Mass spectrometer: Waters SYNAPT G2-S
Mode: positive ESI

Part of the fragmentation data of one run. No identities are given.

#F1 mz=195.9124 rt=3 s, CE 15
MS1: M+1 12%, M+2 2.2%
181.197=3284;
171.861=2197;
168.877=1648;
156.969=4824;
156.029=2856;
142.002=2417;
139.045=2417;
134.954=10000;
132.906=3076;
119.911=4724;
118.923=5273;
118.012=2172;
114.948=3076;
114.938=1758

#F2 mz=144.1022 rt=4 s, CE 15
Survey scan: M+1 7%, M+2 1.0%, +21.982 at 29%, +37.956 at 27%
144.104=10000;
134.407=3491;
131.110=2546;
126.645=4812;
114.056=1887

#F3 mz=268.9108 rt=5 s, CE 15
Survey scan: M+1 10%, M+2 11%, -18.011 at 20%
228.893=4688;
226.925=6250;
216.945=9375;
212.873=5625;
210.878=7188;
182.934=5625;
172.008=4688;
166.930=5938;
132.903=8750;
110.072=10000

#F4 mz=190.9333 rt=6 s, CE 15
148.920=9229;
142.900=6924;
135.055=5386;
135.045=5386;
133.103=5771;
122.970=8076;
114.960=5771;
107.046=10000;
102.957=5771

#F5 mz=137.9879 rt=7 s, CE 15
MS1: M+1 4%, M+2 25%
117.344=10000;
112.777=5332;
110.798=6553;
105.991=6313;
104.842=8667;
102.948=6562

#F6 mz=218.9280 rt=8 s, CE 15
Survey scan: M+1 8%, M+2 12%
151.915=5264;
136.932=10000;
130.910=3684;
118.924=5293;
118.918=4114;
113.963=5264

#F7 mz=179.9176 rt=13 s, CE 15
144.385=4666;
109.011=10000

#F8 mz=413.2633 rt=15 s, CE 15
357.776=7886;
332.795=10000;
329.852=5386;
328.695=5576;
321.765=5386;
311.840=8271;
283.860=7690;
282.850=4807;
269.176=6152;
264.823=6538;
248.829=5962;
234.861=5000;
228.856=6152;
227.881=6348

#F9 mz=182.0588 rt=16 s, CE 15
149.903=8701;
122.970=10000

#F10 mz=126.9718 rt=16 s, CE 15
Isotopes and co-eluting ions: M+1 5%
109.029=10000

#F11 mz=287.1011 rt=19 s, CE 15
266.256=960;
227.886=1553;
210.882=842;
210.109=960;
209.874=10000;
202.895=762;
201.991=662;
192.875=1225;
188.167=629;
182.937=795;
156.891=1490;
149.905=1192;
128.873=695;
111.891=662

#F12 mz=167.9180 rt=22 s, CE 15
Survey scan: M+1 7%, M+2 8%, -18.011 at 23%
152.062=4285;
138.965=10000;
118.921=4285;
111.034=4285

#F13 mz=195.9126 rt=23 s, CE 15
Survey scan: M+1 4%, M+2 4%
194.040=3000;
188.859=5801;
173.882=3000;
150.091=3000;
137.038=7002;
124.895=3799;
124.050=7202;
120.957=10000;
118.919=3201;
114.129=6001;
101.922=6401

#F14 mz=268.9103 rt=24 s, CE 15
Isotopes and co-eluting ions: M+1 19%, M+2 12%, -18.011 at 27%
252.243=3928;
212.878=4106;
211.871=4285;
210.883=8394;
208.159=7319;
198.928=3394;
193.873=2678;
168.951=2678;
156.092=2678;
148.923=10000;
134.922=2986;
132.908=2561;
132.904=7134;
117.061=6250

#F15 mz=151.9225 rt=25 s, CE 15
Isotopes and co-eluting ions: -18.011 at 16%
110.068=10000

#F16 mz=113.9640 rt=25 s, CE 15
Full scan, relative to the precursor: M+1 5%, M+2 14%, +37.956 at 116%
114.066=10000

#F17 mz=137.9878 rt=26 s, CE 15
129.070=6665;
119.848=6665;
118.070=10000;
114.969=7144

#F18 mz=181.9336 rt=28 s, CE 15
177.009=3584;
167.075=2642;
155.003=4341;
145.125=3396;
135.085=6982;
131.920=4509;
126.091=10000;
124.050=5093;
119.145=2830

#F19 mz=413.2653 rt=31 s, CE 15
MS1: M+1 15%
357.877=5532;
338.087=7871;
330.804=6172;
324.791=9360;
282.806=5107;
249.834=7661;
238.150=8086;
237.141=10000;
221.049=10000;
193.907=6172;
130.100=8726;
119.928=4893;
117.918=4893;
108.032=5747

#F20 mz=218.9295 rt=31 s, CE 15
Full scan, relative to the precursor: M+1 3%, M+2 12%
187.987=6279;
165.068=8037;
154.939=4019;
151.924=4521;
150.914=3767;
142.927=4941;
142.908=4270;
132.904=5527;
118.923=5273;
115.057=6831;
115.053=10000

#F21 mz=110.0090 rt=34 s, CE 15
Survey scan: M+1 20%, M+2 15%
108.191=10000

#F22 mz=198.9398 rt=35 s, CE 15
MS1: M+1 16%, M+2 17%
197.069=2159;
184.963=2842;
155.905=2386;
140.957=2842;
140.917=10000;
139.003=2615;
138.974=2159;
132.038=2954;
122.134=3523;
119.058=2500;
118.976=2954;
118.054=2615;
108.964=8555;
108.959=9277

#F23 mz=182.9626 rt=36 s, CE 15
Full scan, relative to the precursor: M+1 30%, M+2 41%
145.980=7207;
140.918=3489;
127.999=10000;
126.974=4612

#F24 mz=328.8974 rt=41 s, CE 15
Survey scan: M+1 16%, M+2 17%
292.028=1227;
257.005=1333;
223.111=1173;
214.056=10000;
202.886=7886;
200.041=2186;
196.885=2400;
196.875=1760;
186.914=3093;
177.996=1382;
166.982=1973;
161.135=1067;
142.968=1067;
118.949=1477

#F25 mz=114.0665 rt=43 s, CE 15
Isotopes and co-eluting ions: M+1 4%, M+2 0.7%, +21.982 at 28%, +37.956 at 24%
114.067=10000;
112.132=319;
112.019=206;
111.948=401;
109.137=216;
108.005=244;
107.125=298;
106.076=247;
105.915=268;
105.889=196;
104.976=370;
104.945=401;
102.917=329;
101.124=360

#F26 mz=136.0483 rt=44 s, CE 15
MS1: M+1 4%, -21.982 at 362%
118.086=2976;
110.061=10000;
110.056=5962;
109.054=6151

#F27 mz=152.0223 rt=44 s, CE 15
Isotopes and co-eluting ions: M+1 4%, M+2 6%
115.065=10000;
110.071=7036;
107.061=5186

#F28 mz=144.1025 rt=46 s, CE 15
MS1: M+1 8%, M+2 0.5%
144.102=10000;
102.055=200

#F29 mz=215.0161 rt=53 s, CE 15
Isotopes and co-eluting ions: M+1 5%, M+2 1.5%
203.017=3389;
181.040=3728;
172.091=4915;
158.096=10000;
158.080=9321;
157.101=3389;
144.100=7627;
125.071=7290;
121.065=4575;
118.922=5933;
116.073=4617;
116.068=5552;
112.074=3220;
108.123=5254

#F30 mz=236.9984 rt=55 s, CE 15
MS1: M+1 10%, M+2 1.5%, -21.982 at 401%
220.098=5249;
194.095=2625;
179.080=5249;
165.066=2749;
154.050=3000;
153.023=10000;
151.008=2500;
149.059=5127;
144.103=2500;
136.931=4751;
136.087=3999;
133.032=3855;
124.109=2876;
110.965=3000

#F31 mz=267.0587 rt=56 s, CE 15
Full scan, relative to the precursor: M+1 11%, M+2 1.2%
239.128=2135;
220.113=2135;
208.060=1677;
206.130=1754;
175.083=1754;
167.073=2668;
162.105=1907;
124.020=1677;
122.070=1729;
122.026=2517;
117.057=2135;
110.070=10000;
109.038=1677;
105.034=2812

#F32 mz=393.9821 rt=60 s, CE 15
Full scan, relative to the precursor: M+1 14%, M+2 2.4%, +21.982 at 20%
284.122=1992;
279.758=2177;
205.815=2177;
201.954=5205;
173.961=10000;
164.898=1735;
155.951=3652;
145.969=2915;
139.956=2103;
131.950=3396;
129.970=4014;
115.951=1735;
111.962=3711;
101.976=4678

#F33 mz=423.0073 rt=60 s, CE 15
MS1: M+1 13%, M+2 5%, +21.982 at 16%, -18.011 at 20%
416.409=640;
329.081=599;
230.985=766;
228.083=681;
215.050=749;
186.992=1498;
171.017=885;
168.982=1348;
150.969=2546;
140.018=871;
126.972=681;
124.991=10000;
122.974=721;
106.983=939

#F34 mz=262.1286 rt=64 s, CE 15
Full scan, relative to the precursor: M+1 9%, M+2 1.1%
262.129=8979;
248.089=4695;
239.860=8369;
201.063=4490;
199.933=5508;
185.048=4490;
176.036=4478;
171.076=5918;
157.072=10000;
150.068=5103;
137.083=8164;
120.080=5508;
119.051=6528;
100.971=4490

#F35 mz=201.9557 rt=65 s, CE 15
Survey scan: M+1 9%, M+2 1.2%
180.060=6392;
176.032=6787;
162.915=6787;
160.062=6787;
159.070=7144;
158.096=6787;
150.003=6431;
147.045=10000;
144.068=8931;
142.855=5356;
136.050=7500;
117.059=5356;
104.938=7017;
100.075=5000

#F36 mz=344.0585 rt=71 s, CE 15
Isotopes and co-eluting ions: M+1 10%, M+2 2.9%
344.057=4912;
319.955=3335;
245.111=3071;
237.028=3950;
226.848=3071;
217.250=3247;
215.021=3464;
215.013=3582;
182.996=3423;
178.983=4299;
164.986=3599;
156.976=4126;
154.032=4299;
132.045=10000

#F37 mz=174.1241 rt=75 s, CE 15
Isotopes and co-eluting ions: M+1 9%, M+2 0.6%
174.121=9722;
168.983=6387;
158.071=6665;
157.073=5835;
150.971=10000;
144.970=6387;
144.055=8057;
143.000=6387;
132.045=6943;
128.052=4167;
118.063=5557;
117.060=4722;
106.038=6113;
103.054=4167

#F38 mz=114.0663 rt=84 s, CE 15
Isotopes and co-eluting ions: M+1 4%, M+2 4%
114.067=10000

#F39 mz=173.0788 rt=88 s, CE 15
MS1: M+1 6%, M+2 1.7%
173.076=3318;
144.099=2083;
143.081=3196;
130.064=3474;
129.881=10000;
125.071=4585;
125.062=3474;
123.009=4167;
118.068=6252;
111.949=3474;
104.071=2459;
104.049=4307;
103.114=2222;
101.965=2500

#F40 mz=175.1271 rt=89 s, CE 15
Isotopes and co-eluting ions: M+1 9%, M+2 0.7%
175.124=2712;
163.056=2375;
161.066=3374;
160.064=8877;
160.042=2375;
159.034=3250;
138.963=2625;
137.895=3000;
136.932=4250;
128.050=6875;
125.074=10000;
118.925=4500;
115.985=3250;
106.063=2452

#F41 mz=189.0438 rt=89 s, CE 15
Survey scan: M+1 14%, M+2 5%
176.921=3530;
172.209=6470;
162.070=5098;
161.061=8433;
156.980=7842;
138.952=10000;
136.088=2942;
127.024=3518;
113.039=4314;
111.118=4707;
109.054=4509;
108.048=4119

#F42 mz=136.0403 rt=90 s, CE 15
119.035=10000

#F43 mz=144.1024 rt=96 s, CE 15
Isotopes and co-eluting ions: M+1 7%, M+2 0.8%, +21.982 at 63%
144.433=637;
144.102=10000

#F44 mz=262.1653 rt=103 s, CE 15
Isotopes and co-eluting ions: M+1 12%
217.082=3853;
216.075=3416;
207.880=2715;
187.040=2539;
179.955=6304;
163.975=2627;
162.113=2539;
145.108=4641;
145.052=5342;
144.103=10000;
143.003=2520;
136.061=2627;
127.063=2452;
115.053=2695

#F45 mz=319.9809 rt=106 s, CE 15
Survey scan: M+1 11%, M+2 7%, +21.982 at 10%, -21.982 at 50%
240.024=842;
203.022=600;
196.098=720;
193.020=634;
189.051=1166;
188.054=10000;
177.106=926;
174.110=737;
154.046=634;
150.021=926;
149.069=634;
133.032=1011;
127.057=733;
124.008=1783

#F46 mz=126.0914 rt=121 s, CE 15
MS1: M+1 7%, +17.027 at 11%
125.057=10000

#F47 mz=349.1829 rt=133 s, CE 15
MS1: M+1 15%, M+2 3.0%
349.185=10000;
290.067=2350;
171.004=2078;
162.036=1716;
160.052=1781;
160.045=2048;
132.043=1849;
130.088=2123;
121.047=2303;
120.081=2576;
118.066=2749;
117.073=2566;
114.065=2078;
107.083=1852

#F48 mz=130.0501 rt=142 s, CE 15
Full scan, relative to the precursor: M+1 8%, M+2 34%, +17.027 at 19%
130.050=10000;
106.067=2910

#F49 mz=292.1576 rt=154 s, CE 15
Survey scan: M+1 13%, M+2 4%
174.023=2527;
153.053=1650;
149.062=3127;
148.118=1832;
147.080=2328;
147.043=2477;
135.044=6929;
131.052=9458;
131.049=4746;
123.044=10000;
121.027=1709;
104.058=1759;
103.054=7769;
102.092=5010

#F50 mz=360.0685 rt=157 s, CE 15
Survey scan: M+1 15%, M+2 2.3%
293.165=3999;
255.113=4482;
213.127=3035;
207.841=3311;
197.102=3242;
190.089=3586;
184.038=8784;
179.898=3379;
156.033=3171;
149.104=3242;
147.045=3931;
145.103=4551;
144.046=10000;
141.021=3379

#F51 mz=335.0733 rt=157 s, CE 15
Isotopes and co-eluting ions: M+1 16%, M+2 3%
240.099=627;
215.093=436;
208.964=500;
196.073=606;
174.989=415;
173.052=564;
171.064=415;
132.083=914;
131.069=1255;
130.994=436;
130.066=10000;
123.046=553;
113.058=383;
105.068=479

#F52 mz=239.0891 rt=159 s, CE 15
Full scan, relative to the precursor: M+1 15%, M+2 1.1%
195.096=4644;
193.057=6250;
182.075=5181;
181.044=5713;
179.005=10000;
177.996=4985;
170.059=8037;
168.981=4644;
152.077=4644;
136.071=5000;
132.008=5181;
117.069=5181;
114.922=4644;
108.046=6592

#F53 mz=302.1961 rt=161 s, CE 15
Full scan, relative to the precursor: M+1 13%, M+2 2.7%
259.985=1680;
246.078=2720;
225.073=1760;
192.009=2253;
190.991=1720;
172.075=3640;
163.008=4800;
156.079=1801;
144.100=1918;
144.081=10000;
135.045=5518;
130.064=2040;
129.066=1639;
103.053=1840

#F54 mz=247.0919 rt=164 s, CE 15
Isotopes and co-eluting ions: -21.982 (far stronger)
223.191=7568;
205.049=5298;
191.072=10000;
190.933=8140;
188.103=6245;
162.094=8140;
161.040=7759;
149.905=6055;
132.905=7354;
131.085=5679;
131.053=9839;
130.067=5488;
129.069=6616;
117.071=5249

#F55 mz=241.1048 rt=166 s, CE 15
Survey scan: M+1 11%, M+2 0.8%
226.082=4038;
197.081=5288;
196.080=3875;
196.075=7969;
195.080=4424;
194.080=3943;
170.216=4424;
166.084=6826;
166.066=5864;
163.006=5288;
162.000=5708;
147.981=10000;
130.065=4326;
130.053=3943

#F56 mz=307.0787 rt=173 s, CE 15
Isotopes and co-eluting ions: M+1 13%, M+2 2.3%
226.965=978;
185.098=417;
166.081=337;
165.995=633;
165.021=613;
164.010=792;
163.006=7451;
148.987=742;
148.015=501;
147.984=10000;
147.013=1879;
143.079=349;
118.981=462;
113.977=587

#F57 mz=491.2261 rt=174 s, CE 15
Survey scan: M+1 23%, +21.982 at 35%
437.196=6265;
367.192=7861;
349.182=5459;
331.169=5513;
321.184=7700;
231.123=5474;
218.107=5122;
207.117=5674;
197.098=6421;
193.103=6465;
183.118=6782;
178.055=4844;
169.102=10000;
163.075=8027

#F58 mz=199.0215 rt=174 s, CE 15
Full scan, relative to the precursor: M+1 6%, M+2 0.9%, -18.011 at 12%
188.087=4792;
160.997=5000;
157.991=5415;
157.099=3958;
153.062=3958;
145.101=5415;
134.129=4792;
132.055=6875;
131.086=10000;
128.063=5293;
128.058=5752;
123.025=3958;
122.031=5415;
108.963=3958

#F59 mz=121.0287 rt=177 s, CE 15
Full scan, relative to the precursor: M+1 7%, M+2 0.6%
121.029=10000;
118.154=155;
118.061=446;
117.968=184;
112.024=136;
109.875=184;
109.124=184;
107.078=678;
106.895=300;
105.070=291;
101.067=407

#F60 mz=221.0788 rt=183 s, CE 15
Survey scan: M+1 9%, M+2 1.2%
207.073=5308;
192.043=5508;
187.818=4285;
181.067=5508;
164.051=4077;
159.047=4897;
157.100=6714;
149.021=8979;
144.088=7144;
134.035=10000;
118.043=9795;
116.058=7754;
115.055=7144;
111.045=5884

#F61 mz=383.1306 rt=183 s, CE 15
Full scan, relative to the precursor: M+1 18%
383.133=10000;
294.072=3311;
209.872=2827;
209.113=3035;
203.070=2896;
193.951=2413;
191.159=4207;
179.035=3447;
174.000=2620;
159.003=2551;
153.015=2759;
151.866=2413;
140.066=3586;
129.066=2759

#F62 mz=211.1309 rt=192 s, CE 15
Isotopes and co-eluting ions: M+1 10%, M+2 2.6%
190.969=3999;
187.117=7197;
175.924=5200;
157.100=3574;
155.084=7598;
152.059=3799;
151.030=3601;
145.099=3201;
140.918=10000;
137.108=4600;
131.078=3799;
130.932=3201;
113.968=8999;
107.086=2800

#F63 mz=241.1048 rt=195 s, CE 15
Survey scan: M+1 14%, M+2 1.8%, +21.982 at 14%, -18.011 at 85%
197.012=10000;
194.096=5190;
193.104=5962;
184.089=6348;
169.066=4424;
166.053=4424;
159.059=5576;
150.966=7690;
147.084=5576;
145.102=5962;
128.063=8652;
124.039=7500;
120.081=6729;
114.959=4360

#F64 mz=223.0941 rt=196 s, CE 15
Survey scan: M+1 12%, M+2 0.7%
207.882=5415;
198.093=4443;
193.931=3889;
184.000=4443;
179.088=3472;
170.063=4443;
150.914=7222;
147.046=4167;
136.064=3750;
123.048=5415;
113.963=3889;
110.973=3889;
105.070=6113;
103.056=10000

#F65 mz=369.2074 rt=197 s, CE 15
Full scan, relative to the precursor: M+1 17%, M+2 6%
369.207=10000;
349.059=539;
302.101=469;
280.802=594;
264.849=456;
260.793=456;
247.165=953;
238.087=456;
196.037=511;
163.000=539;
161.061=594;
144.101=525;
141.073=483;
130.871=469

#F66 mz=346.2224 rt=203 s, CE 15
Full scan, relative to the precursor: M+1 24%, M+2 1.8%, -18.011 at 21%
346.219=10000;
241.144=5339;
216.049=6000;
201.132=5733;
198.026=7067;
191.077=6667;
171.010=5067;
157.063=4800;
155.037=5200;
149.099=6128;
147.091=4800;
144.105=5333;
140.067=4800;
133.100=4933

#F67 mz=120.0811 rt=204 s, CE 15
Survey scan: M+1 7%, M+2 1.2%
109.393=10000

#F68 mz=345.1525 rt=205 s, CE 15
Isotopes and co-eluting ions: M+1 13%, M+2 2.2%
345.152=10000;
332.054=142;
330.675=215;
291.991=87;
267.002=171;
263.107=141;
234.782=175;
229.010=99;
206.937=133;
201.021=133;
168.128=127;
163.043=89;
134.848=91;
130.063=158

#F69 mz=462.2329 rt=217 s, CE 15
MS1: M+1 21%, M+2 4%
462.236=10000;
462.227=3660;
444.222=1672;
385.148=873;
352.837=892;
331.402=831;
302.101=1075;
285.119=852;
274.102=1075;
227.131=1145;
211.976=1805;
198.851=974;
141.021=892;
120.085=1866

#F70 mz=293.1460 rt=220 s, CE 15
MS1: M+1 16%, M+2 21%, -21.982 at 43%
268.158=7271;
259.308=10000;
218.194=5684;
204.034=9092;
193.955=5908;
176.966=7729;
170.068=7046;
166.932=8184;
153.021=5454;
133.981=5908;
131.053=6592;
126.073=6816;
105.072=7271;
105.032=6592

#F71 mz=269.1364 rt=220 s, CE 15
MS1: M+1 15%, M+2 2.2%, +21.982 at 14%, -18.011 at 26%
229.054=5415;
215.077=5210;
183.116=7915;
173.098=5415;
171.065=6040;
169.100=6665;
168.874=8540;
156.091=7290;
155.090=6460;
153.867=7915;
143.052=10000;
141.068=5835;
130.067=5625;
117.072=5415

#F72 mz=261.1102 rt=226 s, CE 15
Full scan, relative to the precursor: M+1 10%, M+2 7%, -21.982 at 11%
219.103=6860;
192.874=6470;
192.082=5688;
189.995=7451;
187.096=6455;
185.029=9805;
178.962=5688;
165.022=6665;
163.112=6470;
149.095=6665;
147.047=6079;
133.914=8237;
125.095=10000;
120.080=8628

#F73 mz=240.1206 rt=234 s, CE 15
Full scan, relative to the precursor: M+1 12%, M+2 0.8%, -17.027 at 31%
237.869=5737;
172.112=3970;
170.059=4558;
160.991=9414;
159.049=4707;
156.050=6763;
152.984=4854;
149.101=5146;
147.045=5000;
145.964=4854;
143.084=5000;
126.860=5146;
121.101=10000;
102.966=3970

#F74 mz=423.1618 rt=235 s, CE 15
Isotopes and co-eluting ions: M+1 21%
231.102=3391;
221.118=2363;
207.105=3362;
203.110=7520;
203.105=6240;
189.092=7393;
185.097=4556;
176.081=2500;
165.056=10000;
163.111=4211;
153.055=4897;
149.097=2637;
147.045=3323;
119.049=2910

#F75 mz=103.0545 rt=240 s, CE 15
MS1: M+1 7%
102.286=10000

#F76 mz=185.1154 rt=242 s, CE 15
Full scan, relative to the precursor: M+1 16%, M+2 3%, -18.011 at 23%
170.070=4653;
169.074=5151;
156.068=7939;
153.072=5200;
144.092=7939;
143.073=6572;
132.908=5474;
130.081=7666;
128.065=10000;
128.061=6978;
126.950=4653;
117.069=6021;
107.017=4636;
100.957=5200

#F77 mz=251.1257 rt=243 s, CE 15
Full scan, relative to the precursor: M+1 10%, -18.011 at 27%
229.239=10000;
193.052=4099;
192.148=6558;
189.095=4426;
179.916=4426;
175.906=7705;
172.924=4099;
166.008=4590;
151.922=6724;
147.996=3887;
143.988=6392;
135.908=4590;
133.168=4736;
132.905=7539

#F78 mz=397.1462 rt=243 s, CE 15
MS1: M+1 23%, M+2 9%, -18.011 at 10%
397.151=10000;
338.013=4333;
270.121=3999;
245.098=2834;
235.110=2834;
188.039=3083;
178.040=3416;
177.873=3000;
169.098=3416;
151.112=3000;
147.045=2917;
133.101=3416;
120.083=6016;
109.066=3584

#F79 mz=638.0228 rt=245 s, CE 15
638.026=4182;
613.367=4075;
588.991=5146;
543.326=9854;
444.246=3557;
394.176=3462;
259.131=3511;
227.744=3511;
214.085=4236;
214.079=4324;
198.122=4087;
175.120=10000;
155.084=3740;
127.088=3604

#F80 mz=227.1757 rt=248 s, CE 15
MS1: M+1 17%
211.030=10000;
203.140=4888;
187.148=5112;
184.065=5059;
172.111=6001;
171.082=6665;
167.916=9111;
157.075=4221;
145.062=4888;
140.935=5557;
138.066=8223;
133.067=7998;
130.914=4666;
127.065=5112

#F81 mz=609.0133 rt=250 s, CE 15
557.413=4639;
555.511=5669;
530.295=5054;
517.294=7217;
508.318=8042;
398.098=5464;
380.277=4846;
377.967=5054;
333.347=5361;
267.330=5566;
265.140=5771;
261.036=5669;
196.108=10000;
179.116=5981

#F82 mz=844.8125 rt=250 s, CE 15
809.125=6665;
797.307=10000;
788.954=5239;
729.300=8096;
722.529=8691;
707.715=5117;
671.079=6431;
652.799=5479;
511.376=5713;
363.150=5596;
286.175=8857;
281.111=5117;
264.889=5596;
195.074=6309

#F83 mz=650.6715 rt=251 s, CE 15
647.010=8516;
645.337=5000;
638.667=6484;
626.323=5269;
619.982=7837;
540.130=8516;
455.909=10000;
446.012=4866;
385.177=5811;
312.294=4460;
274.082=4324;
264.045=5000;
189.046=4324;
155.121=4866

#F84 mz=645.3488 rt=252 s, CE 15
573.074=6802;
557.560=5399;
513.789=10000;
469.141=5399;
463.845=5599;
384.881=5599;
372.250=6802;
320.117=6998;
309.088=7397;
280.056=6802;
264.048=8797;
253.071=5399;
217.063=6200;
147.889=6802

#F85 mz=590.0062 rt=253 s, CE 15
575.421=4062;
573.309=4375;
551.264=3374;
461.899=3813;
392.249=3813;
375.416=3374;
302.049=5376;
243.037=4624;
232.822=3687;
227.061=4187;
192.818=3438;
159.113=10000;
142.965=3501;
114.093=4875

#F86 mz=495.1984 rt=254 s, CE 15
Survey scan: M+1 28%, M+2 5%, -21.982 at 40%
495.197=10000;
469.575=213;
455.331=219;
383.104=255;
378.685=231;
319.189=426;
319.157=365;
319.053=237;
307.777=274;
287.098=304;
276.081=261;
221.888=316;
141.128=249;
105.071=231

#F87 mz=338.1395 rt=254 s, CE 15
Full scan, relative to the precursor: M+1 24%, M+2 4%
303.849=3604;
298.341=4419;
297.071=3257;
286.770=4302;
256.850=3721;
248.856=3604;
237.085=4419;
224.939=4534;
173.974=6978;
155.118=10000;
152.896=4302;
149.992=3838;
147.113=3953;
121.104=3594

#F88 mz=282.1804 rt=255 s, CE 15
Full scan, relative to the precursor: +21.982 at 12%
225.022=3118;
171.013=1753;
168.993=1915;
155.986=4514;
154.066=2338;
137.060=1559;
134.992=1851;
127.993=3882;
126.985=1526;
125.998=1915;
121.983=1851;
113.977=4011;
110.978=2208;
109.982=10000

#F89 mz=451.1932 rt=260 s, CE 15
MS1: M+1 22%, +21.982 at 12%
437.520=3826;
354.759=2695;
349.294=2869;
315.125=3564;
309.964=3391;
278.175=8784;
277.175=5469;
277.144=2610;
275.162=10000;
274.815=5737;
261.169=3303;
196.938=6694;
122.026=3130;
103.053=3044

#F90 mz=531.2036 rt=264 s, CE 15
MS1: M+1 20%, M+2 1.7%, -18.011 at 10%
531.207=3052;
515.228=2529;
426.079=1941;
358.175=2118;
355.951=3530;
355.176=10000;
308.068=1882;
292.148=2294;
266.261=3940;
229.080=4766;
196.967=3059;
193.050=1824;
191.013=2354;
182.929=2764

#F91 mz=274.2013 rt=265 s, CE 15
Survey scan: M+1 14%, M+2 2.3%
201.088=5156;
196.917=4421;
195.783=5581;
193.056=9023;
192.958=10000;
170.025=4316;
151.925=5894;
145.035=7476;
133.911=4736;
132.904=6104;
131.952=4946;
130.068=5654;
130.065=9434;
116.912=5264
